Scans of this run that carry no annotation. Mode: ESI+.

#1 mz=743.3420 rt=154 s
Top [>60%] at m/z 743.339.
Mid [5-25%] at m/z 240.137, 382.179, 461.263, 644.016, 652.334, 680.347, 732.328, 737.674, 737.992.

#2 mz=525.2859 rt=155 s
Top [>60%] at m/z 525.292.
Mid [5-25%] at m/z 192.996, 220.102, 282.906, 449.216, 450.960.
Low [<5%] at m/z 173.092, 297.080, 311.203, 477.176.

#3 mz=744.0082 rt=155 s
Top [>60%] at m/z 744.003.
High [25-60%] at m/z 680.340, 680.852.
Mid [5-25%] at m/z 240.133, 268.131, 505.271, 644.018, 681.343, 737.661, 737.995.

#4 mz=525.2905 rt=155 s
Top [>60%] at m/z 525.288.
Mid [5-25%] at m/z 97.018, 155.105, 172.074, 194.938, 437.951, 463.272, 485.821, 499.266, 504.268.

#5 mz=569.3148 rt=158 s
Top [>60%] at m/z 569.318.
Mid [5-25%] at m/z 86.096, 237.913, 362.955, 426.985, 470.244, 508.948, 511.951, 519.212, 561.269.

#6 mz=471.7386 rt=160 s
Top [>60%] at m/z 86.096.
High [25-60%] at m/z 132.101, 397.187.
Mid [5-25%] at m/z 170.063, 245.185, 246.193, 306.120, 349.667, 397.695, 406.192.

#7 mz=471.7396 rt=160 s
Top [>60%] at m/z 86.095.
High [25-60%] at m/z 132.103.
Mid [5-25%] at m/z 120.083, 133.106, 210.154, 212.997, 245.189, 284.963, 350.152, 453.196.

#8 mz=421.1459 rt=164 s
Top [>60%] at m/z 421.150.
Mid [5-25%] at m/z 229.128, 244.926, 245.118, 246.114, 276.908, 348.127, 385.119, 399.037, 403.136.

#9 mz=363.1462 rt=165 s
Top [>60%] at m/z 159.117.
High [25-60%] at m/z 141.024.
Mid [5-25%] at m/z 158.112, 160.995, 189.115, 255.145, 268.063, 299.128, 361.227, 363.149.

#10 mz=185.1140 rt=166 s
Top [>60%] at m/z 185.117.
Mid [5-25%] at m/z 84.961, 116.007, 127.093, 131.047, 135.953, 161.069, 163.117, 181.041.
Low [<5%] at m/z 102.948.

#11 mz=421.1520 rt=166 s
Top [>60%] at m/z 421.149.
Mid [5-25%] at m/z 128.952, 146.977, 220.891, 245.113, 277.981, 288.135, 340.863, 341.084, 344.019.

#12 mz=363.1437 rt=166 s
Top [>60%] at m/z 159.116.
Mid [5-25%] at m/z 141.016, 159.079, 169.100, 190.113, 253.121, 281.116, 292.857, 296.975, 361.179.

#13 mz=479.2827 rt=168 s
Top [>60%] at m/z 479.283.
Mid [5-25%] at m/z 179.231, 191.104, 322.866, 395.898, 416.879, 431.116, 437.104, 448.218, 462.301.

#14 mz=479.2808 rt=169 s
Top [>60%] at m/z 479.283.
Mid [5-25%] at m/z 85.065, 229.045, 279.174, 283.923, 294.967, 350.893, 360.966, 477.222, 477.305.

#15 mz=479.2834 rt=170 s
Top [>60%] at m/z 479.285.
Mid [5-25%] at m/z 124.036, 320.795, 378.822, 379.001, 381.463, 421.177, 425.151, 443.226, 477.273.

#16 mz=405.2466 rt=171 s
Top [>60%] at m/z 405.246.
Mid [5-25%] at m/z 209.088, 251.138, 271.133, 284.121, 305.169, 328.081, 385.220, 385.255, 403.241.

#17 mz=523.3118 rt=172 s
Top [>60%] at m/z 523.311.
Mid [5-25%] at m/z 333.187, 380.728, 392.698, 392.882, 395.357, 423.078, 463.099, 464.972, 501.088.

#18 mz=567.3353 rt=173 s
Top [>60%] at m/z 567.335.
Mid [5-25%] at m/z 82.943, 159.122, 207.096, 260.153, 358.197, 402.890, 466.881, 486.024, 524.830.

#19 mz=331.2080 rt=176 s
Top [>60%] at m/z 331.213.
High [25-60%] at m/z 241.095, 283.106, 301.119.
Mid [5-25%] at m/z 136.070, 172.968, 220.901, 239.113, 255.111, 329.197.

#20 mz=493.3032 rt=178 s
Top [>60%] at m/z 493.298.
Mid [5-25%] at m/z 159.031, 280.196, 285.147, 296.168, 326.891, 347.196, 389.171, 478.309, 491.281.

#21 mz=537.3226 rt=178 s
Top [>60%] at m/z 537.324.
Mid [5-25%] at m/z 123.083, 175.091, 177.113, 183.047, 291.030, 382.858, 389.958, 441.978, 474.136.

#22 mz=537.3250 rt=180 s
Top [>60%] at m/z 537.323.
Mid [5-25%] at m/z 94.031, 175.036, 356.149, 388.898, 447.046, 510.160, 518.086, 535.179, 535.310.

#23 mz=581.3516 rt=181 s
Top [>60%] at m/z 581.353.
Mid [5-25%] at m/z 336.012, 360.999, 380.142, 404.888, 418.130, 443.939, 535.889, 551.728, 579.292.

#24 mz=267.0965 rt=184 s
Top [>60%] at m/z 267.098.
Mid [5-25%] at m/z 121.063, 174.895, 205.141, 226.083, 228.037, 232.102, 265.141.
Low [<5%] at m/z 235.076, 249.094.

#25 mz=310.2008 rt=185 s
Top [>60%] at m/z 310.205.
High [25-60%] at m/z 85.028.
Mid [5-25%] at m/z 107.047, 121.105, 159.031, 206.876, 223.125, 251.124, 287.125, 308.202.

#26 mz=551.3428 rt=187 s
Top [>60%] at m/z 551.340.
Mid [5-25%] at m/z 163.047, 189.060, 216.118, 291.121, 379.025, 394.465, 456.934, 494.008, 518.119.

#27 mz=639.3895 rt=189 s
Top [>60%] at m/z 639.392.
Mid [5-25%] at m/z 216.930, 612.991, 637.354.
Low [<5%] at m/z 101.070, 376.185, 520.933, 553.251, 619.427, 623.028.

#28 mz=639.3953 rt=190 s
Top [>60%] at m/z 639.393.
Mid [5-25%] at m/z 173.022, 317.106, 461.333, 466.306, 519.959, 636.440, 637.363.
Low [<5%] at m/z 120.986, 319.246.

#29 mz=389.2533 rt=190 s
Top [>60%] at m/z 389.254.
Mid [5-25%] at m/z 135.009, 207.018, 305.897, 311.093, 319.997, 324.934, 342.105, 387.037.
Low [<5%] at m/z 290.125.

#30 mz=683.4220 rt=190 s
Top [>60%] at m/z 683.415.
Mid [5-25%] at m/z 89.059, 102.057, 220.953, 300.168, 325.138, 333.137, 446.539, 472.316, 478.852.

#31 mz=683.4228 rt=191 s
Top [>60%] at m/z 683.420.
Mid [5-25%] at m/z 185.168, 229.132, 253.058, 351.110, 426.151, 510.388, 549.524, 601.184, 601.770.

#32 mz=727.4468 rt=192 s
Top [>60%] at m/z 727.443.
Mid [5-25%] at m/z 120.081, 129.101, 130.069, 155.082, 235.796, 326.903, 330.145, 640.332, 694.033.

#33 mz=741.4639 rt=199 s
Top [>60%] at m/z 741.461.
Mid [5-25%] at m/z 153.068, 208.118, 241.084, 256.904, 328.156, 409.182, 500.782, 639.974, 739.879.

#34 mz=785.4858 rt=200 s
Top [>60%] at m/z 785.486.
Mid [5-25%] at m/z 139.088, 160.094, 199.106, 452.932, 617.333, 723.411, 729.865, 732.044, 748.216.

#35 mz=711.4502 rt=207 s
Top [>60%] at m/z 711.452.
Mid [5-25%] at m/z 127.050, 375.831, 394.849, 423.108, 516.306, 579.179, 691.610, 700.619, 700.900.

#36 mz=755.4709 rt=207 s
Top [>60%] at m/z 755.476.
Mid [5-25%] at m/z 120.080, 138.055, 169.126, 211.135, 247.143, 344.129, 388.231, 430.721, 524.293.

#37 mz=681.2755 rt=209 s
Top [>60%] at m/z 299.140, 300.146.
High [25-60%] at m/z 429.164, 430.175.
Mid [5-25%] at m/z 189.103, 191.884, 388.828, 622.021, 649.245, 674.701.

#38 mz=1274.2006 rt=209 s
Top [>60%] at m/z 120.080, 1190.595, 1247.055, 1266.921, 1272.153, 1274.196.
High [25-60%] at m/z 101.070, 1193.821, 1225.301, 1231.758.

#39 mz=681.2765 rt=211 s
Top [>60%] at m/z 299.140, 429.167.
High [25-60%] at m/z 300.144.
Mid [5-25%] at m/z 209.918, 252.849, 428.185, 430.181, 628.161, 631.221, 649.253.

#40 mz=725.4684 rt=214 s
Top [>60%] at m/z 725.466.
Mid [5-25%] at m/z 129.103, 226.121, 245.077, 276.135, 644.003, 646.006, 649.058, 683.014, 690.384.

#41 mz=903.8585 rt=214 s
Top [>60%] at m/z 901.572.
High [25-60%] at m/z 86.095, 129.102, 159.094, 859.070, 866.328, 882.386, 890.802, 893.733, 894.495.

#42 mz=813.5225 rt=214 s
Top [>60%] at m/z 813.518.
Mid [5-25%] at m/z 138.055, 723.001, 764.433, 769.647, 776.401, 793.503, 803.196, 803.427, 807.966.

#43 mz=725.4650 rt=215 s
Top [>60%] at m/z 725.470.
Mid [5-25%] at m/z 85.026, 86.094, 120.081, 129.099, 130.066, 159.090, 208.961, 230.077, 427.144.

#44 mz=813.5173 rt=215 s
Top [>60%] at m/z 813.523.
High [25-60%] at m/z 86.094, 770.945, 796.313.
Mid [5-25%] at m/z 607.571, 639.714, 751.819, 795.298, 805.601, 811.499.

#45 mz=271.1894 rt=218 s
Top [>60%] at m/z 271.189.
Low [<5%] at m/z 80.947, 130.999, 196.146, 210.965, 237.183, 253.190, 255.161, 256.166, 264.936.

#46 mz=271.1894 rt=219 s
Top [>60%] at m/z 271.190.
Low [<5%] at m/z 149.140, 195.144, 201.077, 254.241, 254.936, 256.166, 256.263, 265.062, 269.206.

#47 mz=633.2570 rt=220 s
Top [>60%] at m/z 633.257.
High [25-60%] at m/z 299.138.
Mid [5-25%] at m/z 308.268, 351.132, 400.337, 427.133, 428.157, 429.171, 430.155, 631.240.

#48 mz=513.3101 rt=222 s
Top [>60%] at m/z 513.316.
Mid [5-25%] at m/z 103.075, 176.122, 177.127, 235.161, 323.311, 339.013, 364.247, 506.303, 510.280.

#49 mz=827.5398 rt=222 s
Top [>60%] at m/z 827.529.
Mid [5-25%] at m/z 159.091, 218.875, 286.099, 605.848, 725.559, 743.747, 771.436, 817.447, 820.634.

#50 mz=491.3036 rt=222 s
Top [>60%] at m/z 491.301.
Mid [5-25%] at m/z 89.058, 161.115, 174.126, 312.832, 332.892, 343.857, 447.030, 483.820, 489.291.

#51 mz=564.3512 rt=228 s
Top [>60%] at m/z 564.354.
Mid [5-25%] at m/z 89.057, 147.100, 281.122, 325.201, 337.236, 343.121, 411.175, 521.311, 537.076.

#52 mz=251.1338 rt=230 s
Top [>60%] at m/z 209.119.
Mid [5-25%] at m/z 153.053, 210.123.
Low [<5%] at m/z 122.061, 143.971, 165.113, 175.148, 210.100, 236.136.

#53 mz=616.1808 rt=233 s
Top [>60%] at m/z 616.177.
Mid [5-25%] at m/z 212.135, 248.919, 289.972, 290.823, 333.215, 456.000, 477.992, 558.164, 614.169.

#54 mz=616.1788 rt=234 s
Top [>60%] at m/z 616.180.
High [25-60%] at m/z 557.166.
Mid [5-25%] at m/z 227.015, 391.969, 413.976, 539.996, 558.172, 572.007, 599.256, 614.185.

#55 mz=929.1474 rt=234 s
Top [>60%] at m/z 308.129, 644.012.
Mid [5-25%] at m/z 308.081, 326.134, 645.008, 728.774, 800.817, 807.747, 898.028, 926.390.

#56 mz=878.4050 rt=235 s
Top [>60%] at m/z 308.128.
High [25-60%] at m/z 309.127, 593.262.
Mid [5-25%] at m/z 136.079, 326.135, 593.222, 594.266, 618.191, 819.137, 863.893.

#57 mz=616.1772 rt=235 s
Top [>60%] at m/z 616.178.
Mid [5-25%] at m/z 290.923, 475.988, 557.163, 614.175.
Low [<5%] at m/z 262.921, 329.153, 493.030, 518.880, 532.017.

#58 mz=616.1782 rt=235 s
Top [>60%] at m/z 616.177.
Mid [5-25%] at m/z 498.152, 499.149, 557.159, 558.163, 614.180.
Low [<5%] at m/z 124.081, 242.158, 438.011, 488.856.

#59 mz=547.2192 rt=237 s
Top [>60%] at m/z 529.214, 530.185, 530.213, 531.207, 547.222.
High [25-60%] at m/z 89.056, 314.099, 325.121, 511.193, 512.192.

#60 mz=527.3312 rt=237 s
Top [>60%] at m/z 527.332.
Mid [5-25%] at m/z 147.104, 163.921, 205.148, 269.104, 271.158, 348.286, 429.237, 505.740, 524.826.

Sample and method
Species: Homo sapiens
Instrument: maXis
Preparation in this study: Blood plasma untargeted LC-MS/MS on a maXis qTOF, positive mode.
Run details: time: 005 min after dosing; treatment: probe drugs (omeprazole, dextromethorphan, caffeine, midazolam); material: blood plasma; clinical group: before antibiotics
Title: INN - Drug Metabolism Blood
Tags: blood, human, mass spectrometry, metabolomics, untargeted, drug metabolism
